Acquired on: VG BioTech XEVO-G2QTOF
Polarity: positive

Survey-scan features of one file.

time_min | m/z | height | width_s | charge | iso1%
0.83 | 122.924 | 1.3e3 | 3 | - | -
0.95 | 381.079 | 2.0e3 | 8 | - | -
1.08 | 308.090 | 1.1e2 | 4 | - | -
1.16 | 116.018 | 3.5e1 | 3 | - | -
1.18 | 162.019 | 4.7e1 | 4 | - | -
1.22 | 130.123 | 1.1e2 | 2 | - | -
1.26 | 68.997 | 6.2e1 | 4 | - | -
1.38 | 76.020 | 1.3e2 | 5 | - | -
1.38 | 162.017 | 1.2e2 | 4 | - | -
1.40 | 179.048 | 5.7e2 | 4 | - | -
1.40 | 162.025 | 3.0e2 | 4 | - | -
1.41 | 308.091 | 4.1e2 | 5 | - | -
1.41 | 130.050 | 9.2e1 | 2 | - | -
1.76 | 165.052 | 1.3e2 | 3 | - | -
1.76 | 123.044 | 7.8e1 | 3 | - | -
1.82 | 86.096 | 5.4e2 | 7 | - | -
1.86 | 132.102 | 1.8e2 | 6 | - | -
1.87 | 132.109 | 7.3e1 | 3 | - | -
1.93 | 202.179 | 3.2e2 | 1 | - | -
1.97 | 145.076 | 1.5e2 | 2 | - | -
1.97 | 163.081 | 4.2e1 | 2 | - | -
1.98 | 326.154 | 3.8e1 | 2 | - | -
2.06 | 151.076 | 2.1e2 | 3 | - | -
2.06 | 91.054 | 6.3e1 | 3 | - | -
2.16 | 163.033 | 1.5e2 | 3 | - | -
2.17 | 89.040 | 1.4e2 | 4 | - | -
2.22 | 89.107 | 3.5e2 | 3 | - | -
2.22 | 234.114 | 2.4e2 | 2 | - | -
2.22 | 251.139 | 1.6e3 | 3 | - | -
2.22 | 117.033 | 2.2e2 | 4 | - | -
2.22 | 163.038 | 1.2e3 | 4 | 1 | 14
2.22 | 135.041 | 1.9e2 | 4 | - | -
2.22 | 72.080 | 1.7e2 | 2 | - | -
2.23 | 145.027 | 3.5e2 | 1 | - | -
2.28 | 120.080 | 1.9e3 | 3 | 1 | 10
2.29 | 103.055 | 1.6e2 | 1 | - | -
2.29 | 121.078 | 7.7e1 | 1 | - | -
2.29 | 166.086 | 3.6e2 | 2 | - | -
2.29 | 149.060 | 6.9e1 | 2 | - | -
2.31 | 131.051 | 7.2e1 | 2 | - | -
2.42 | 107.052 | 4.1e1 | 2 | - | -
2.42 | 164.038 | 1.6e2 | 1 | - | -
2.43 | 252.143 | 3.2e2 | 2 | - | -
2.43 | 135.043 | 3.0e2 | 2 | - | -
2.43 | 163.038 | 1.9e3 | 3 | - | -
2.43 | 164.045 | 2.2e2 | 2 | - | -
2.43 | 72.080 | 2.1e2 | 1 | - | -
2.43 | 234.115 | 4.4e2 | 1 | - | -
2.43 | 117.033 | 3.0e2 | 3 | - | -
2.43 | 89.108 | 2.2e2 | 3 | - | -
2.44 | 251.139 | 1.9e3 | 3 | - | -
2.44 | 72.082 | 1.6e2 | 3 | - | -
2.44 | 145.028 | 4.4e2 | 3 | - | -
2.44 | 89.038 | 1.3e2 | 2 | - | -
2.45 | 107.046 | 8.3e1 | 2 | - | -
2.47 | 234.115 | 2.0e2 | 1 | - | -
2.55 | 160.038 | 1.8e2 | 2 | - | -
2.55 | 206.041 | 6.7e1 | 2 | - | -
2.55 | 132.042 | 5.7e1 | 2 | - | -
2.55 | 160.042 | 1.5e2 | 2 | - | -
2.56 | 188.041 | 5.8e1 | 2 | - | -
2.58 | 206.046 | 1.1e2 | 2 | - | -
2.66 | 163.038 | 1.4e3 | 4 | 1 | 7
2.66 | 499.125 | 2.7e2 | 2 | - | -
2.70 | 145.028 | 4.0e2 | 2 | - | -
2.75 | 139.036 | 1.0e2 | 1 | - | -
2.75 | 326.063 | 6.6e1 | 1 | - | -
2.75 | 325.071 | 1.3e2 | 2 | - | -
2.76 | 499.118 | 1.4e2 | 2 | - | -
2.76 | 447.105 | 4.9e1 | 1 | - | -
2.76 | 709.182 | 1.9e2 | 3 | - | -
2.76 | 710.200 | 6.5e1 | 2 | - | -
2.77 | 175.057 | 1.2e2 | 3 | - | -
2.77 | 157.045 | 1.0e2 | 3 | - | -
2.78 | 273.064 | 1.3e2 | 2 | - | -
2.84 | 691.200 | 2.1e2 | 2 | - | -
2.85 | 709.198 | 4.0e2 | 2 | - | -
2.86 | 709.177 | 2.9e2 | 4 | - | -
2.86 | 295.070 | 6.1e1 | 2 | - | -
2.86 | 343.074 | 5.6e1 | 2 | - | -
2.86 | 163.038 | 1.1e3 | 3 | 1 | 11
2.86 | 157.050 | 1.5e2 | 2 | - | -
2.86 | 515.128 | 1.0e2 | 2 | 1 | 42
2.86 | 326.074 | 9.4e1 | 3 | - | -
2.86 | 711.197 | 4.2e1 | 3 | - | -
2.87 | 447.107 | 6.0e2 | 2 | 1 | 17
2.87 | 325.075 | 6.8e1 | 4 | - | -
2.87 | 517.135 | 1.5e2 | 2 | 1 | 30
2.88 | 691.188 | 2.9e2 | 1 | - | -
2.88 | 111.041 | 4.3e1 | 4 | - | -
2.88 | 500.128 | 9.1e1 | 2 | - | -
2.89 | 709.189 | 3.8e2 | 2 | 1 | 56
2.90 | 447.115 | 6.0e2 | 4 | 1 | 26
2.90 | 710.206 | 1.4e2 | 3 | - | -
2.90 | 296.073 | 4.6e1 | 5 | - | -
2.90 | 297.072 | 1.9e2 | 2 | - | -
2.91 | 448.124 | 1.8e2 | 3 | - | -
2.92 | 295.057 | 1.0e2 | 5 | - | -
2.97 | 304.042 | 4.8e1 | 2 | - | -
2.98 | 466.110 | 8.1e1 | 2 | - | -
3.06 | 118.034 | 7.3e1 | 5 | - | -
3.07 | 163.038 | 4.6e3 | 3 | 1 | 12
3.07 | 145.028 | 2.2e3 | 3 | 1 | 10
3.07 | 135.043 | 1.4e3 | 4 | 1 | 6
3.07 | 117.033 | 1.3e3 | 4 | 1 | 3
3.07 | 89.038 | 8.1e2 | 5 | - | -
3.10 | 77.039 | 1.0e2 | 3 | - | -
3.11 | 107.048 | 1.6e2 | 3 | - | -
3.11 | 90.044 | 6.7e1 | 4 | - | -
3.13 | 135.046 | 3.5e2 | 2 | - | -
3.13 | 147.048 | 2.7e1 | 2 | - | -
3.30 | 163.037 | 1.1e2 | 4 | - | -
3.38 | 145.027 | 6.4e2 | 5 | 1 | 13
3.39 | 117.034 | 5.5e2 | 3 | - | -
3.39 | 135.043 | 4.7e2 | 3 | - | -
3.40 | 163.038 | 1.9e3 | 3 | - | -
3.40 | 89.038 | 3.9e2 | 4 | - | -
3.41 | 107.048 | 5.3e1 | 4 | - | -
3.45 | 140.107 | 1.1e3 | 2 | 1 | 10
3.46 | 96.081 | 3.6e2 | 2 | - | -
3.46 | 82.065 | 5.1e1 | 2 | - | -
3.46 | 240.159 | 2.2e3 | 2 | 1 | 20
3.47 | 112.074 | 4.0e2 | 2 | - | -
3.48 | 94.064 | 1.1e2 | 2 | - | -
3.54 | 235.181 | 1.2e3 | 3 | - | -
3.54 | 86.096 | 1.0e3 | 3 | - | -
3.65 | 932.241 | 1.1e3 | 3 | - | -
3.65 | 803.194 | 1.3e2 | 1 | - | -
3.65 | 803.174 | 9.3e1 | 3 | - | -
3.66 | 933.242 | 3.8e2 | 1 | - | -
3.66 | 852.267 | 8.9e1 | 1 | - | -
3.66 | 934.268 | 1.5e2 | 1 | - | -
3.67 | 639.123 | 7.8e1 | 3 | - | -
3.67 | 805.220 | 3.8e1 | 2 | - | -
3.68 | 803.204 | 1.3e2 | 2 | - | -
3.68 | 934.221 | 8.0e1 | 2 | - | -
3.68 | 657.111 | 2.8e1 | 2 | - | -
3.69 | 932.202 | 2.4e2 | 1 | - | -
3.69 | 932.266 | 2.9e2 | 1 | - | -
3.72 | 818.275 | 1.1e2 | 1 | - | -
3.73 | 917.283 | 2.5e2 | 2 | 1 | 72
3.73 | 691.253 | 1.0e2 | 2 | - | -
3.74 | 819.284 | 7.2e1 | 3 | - | -
3.74 | 690.250 | 5.8e1 | 2 | - | -
3.74 | 916.245 | 1.5e3 | 3 | 1 | 45
3.74 | 787.201 | 1.6e2 | 2 | 1 | 64
3.74 | 788.188 | 8.2e1 | 2 | - | -
3.75 | 787.228 | 1.4e2 | 3 | - | -
3.75 | 919.261 | 5.3e1 | 2 | - | -
3.79 | 93.070 | 2.2e2 | 4 | - | -
3.80 | 224.164 | 2.5e3 | 4 | 1 | 14
3.80 | 124.112 | 7.6e2 | 2 | - | -
3.81 | 93.067 | 1.3e2 | 2 | - | -
3.82 | 91.054 | 7.4e1 | 3 | - | -
3.88 | 648.209 | 6.8e2 | 3 | - | -
3.89 | 509.178 | 1.2e2 | 1 | - | -
3.89 | 631.227 | 5.3e1 | 3 | - | -
3.95 | 465.110 | 1.0e2 | 1 | - | -
4.07 | 137.021 | 6.9e1 | 2 | - | -
4.12 | 287.055 | 1.3e4 | 3 | 1 | 17
4.12 | 449.109 | 3.2e3 | 3 | 1 | 26
4.12 | 153.019 | 3.1e2 | 2 | - | -
4.18 | 289.064 | 6.7e1 | 1 | - | -
4.20 | 449.106 | 3.4e2 | 1 | - | -
4.20 | 449.093 | 1.2e2 | 1 | - | -
4.29 | 610.161 | 1.4e2 | 2 | - | -
4.30 | 493.177 | 1.2e2 | 2 | - | -
4.42 | 122.025 | 1.6e2 | 1 | - | -
4.42 | 630.203 | 1.1e2 | 1 | - | -
4.43 | 650.195 | 1.2e2 | 1 | - | -
4.43 | 648.212 | 7.4e2 | 2 | 1 | 58
4.43 | 492.175 | 4.2e1 | 1 | - | -
4.44 | 649.205 | 2.9e2 | 2 | - | -
4.44 | 491.177 | 6.0e1 | 2 | - | -
4.44 | 651.210 | 4.2e1 | 1 | - | -
4.45 | 649.217 | 2.3e2 | 1 | - | -
4.49 | 271.060 | 1.4e3 | 3 | - | -
4.60 | 301.075 | 5.6e2 | 2 | 1 | 16
4.66 | 634.221 | 8.6e1 | 2 | - | -
4.67 | 632.219 | 8.1e2 | 3 | - | -
4.67 | 633.243 | 6.3e1 | 2 | - | -
4.68 | 493.177 | 6.1e1 | 2 | - | -
4.68 | 614.204 | 6.1e1 | 1 | - | -
4.75 | 818.290 | 3.5e2 | 2 | - | -
4.78 | 527.192 | 2.5e2 | 4 | - | -
4.78 | 630.196 | 1.0e2 | 1 | - | -
4.78 | 122.027 | 2.9e2 | 3 | - | -
4.78 | 648.211 | 3.0e3 | 3 | 1 | 34
4.78 | 649.233 | 2.1e2 | 3 | 1 | 33
4.78 | 510.195 | 1.2e2 | 3 | - | -
4.79 | 481.183 | 1.2e2 | 3 | - | -
4.79 | 510.166 | 1.1e2 | 4 | - | -
4.88 | 630.195 | 8.9e1 | 3 | - | -
4.88 | 648.212 | 1.0e3 | 3 | 1 | 29
4.89 | 122.028 | 1.8e2 | 2 | - | -
4.89 | 122.024 | 1.3e2 | 1 | - | -
4.97 | 834.262 | 2.1e2 | 2 | - | -
5.03 | 527.182 | 2.1e1 | 2 | - | -
5.05 | 607.147 | 2.4e2 | 4 | 1 | 48
5.06 | 509.183 | 2.3e2 | 5 | - | -
